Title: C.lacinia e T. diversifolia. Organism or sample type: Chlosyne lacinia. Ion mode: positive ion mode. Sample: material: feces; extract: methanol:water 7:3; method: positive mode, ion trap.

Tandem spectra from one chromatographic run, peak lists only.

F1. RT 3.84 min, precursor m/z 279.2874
#mz	relative abundance
131.117	3
149.101	100
201.142	18
205.129	59
219.131	56
243.168	3
261.153	9

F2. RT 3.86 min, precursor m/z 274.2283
#mz	relative abundance
116.102	13
159.183	33
228.159	44
238.210	3
255.233	14
256.169	100

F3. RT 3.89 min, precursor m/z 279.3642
#mz	relative abundance
149.117	100
167.117	5
187.054	3
201.086	16
205.125	57
219.148	83
261.014	8

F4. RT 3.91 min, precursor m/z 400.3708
#mz	relative abundance
175.180	4
203.172	10
261.205	4
275.127	4
277.329	4
279.205	11
293.090	6
311.171	100
312.136	3
313.145	5
319.134	5
336.221	10
354.167	28
382.195	4

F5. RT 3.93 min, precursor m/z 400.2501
#mz	relative abundance
189.186	10
203.118	8
215.240	4
261.171	10
279.191	17
293.115	9
301.201	4
311.167	100
313.219	8
336.186	26
354.184	40
381.353	4
382.259	6
383.181	7

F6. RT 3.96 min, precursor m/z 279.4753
#mz	relative abundance
149.145	100
187.161	4
201.187	7
205.011	22
205.180	6
215.242	3
219.130	100
243.175	9
261.209	8

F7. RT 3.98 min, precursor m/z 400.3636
#mz	relative abundance
203.106	6
261.186	3
279.177	7
311.155	100
313.229	6
336.192	16
337.184	4
354.186	21

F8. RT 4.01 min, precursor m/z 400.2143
#mz	relative abundance
215.162	5
261.205	5
267.215	4
279.189	11
293.119	6
311.154	100
313.219	7
336.194	10
354.233	24
383.212	5

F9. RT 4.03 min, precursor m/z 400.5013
#mz	relative abundance
189.170	4
203.145	4
233.245	4
247.211	3
261.159	9
265.185	3
279.185	15
293.193	8
301.141	7
311.176	100
312.113	8
313.170	6
319.157	4
336.179	23
337.184	7
354.196	33
355.208	3
382.270	3
383.113	4

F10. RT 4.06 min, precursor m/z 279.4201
#mz	relative abundance
149.131	100
201.055	10
205.117	45
205.221	4
219.127	63
223.201	4
261.191	5

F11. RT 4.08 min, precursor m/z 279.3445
#mz	relative abundance
149.094	100
191.211	4
201.141	10
205.146	40
219.120	81

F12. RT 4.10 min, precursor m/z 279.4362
#mz	relative abundance
149.126	100
153.148	3
191.073	6
201.103	19
205.131	55
215.201	6
219.152	100
251.242	3
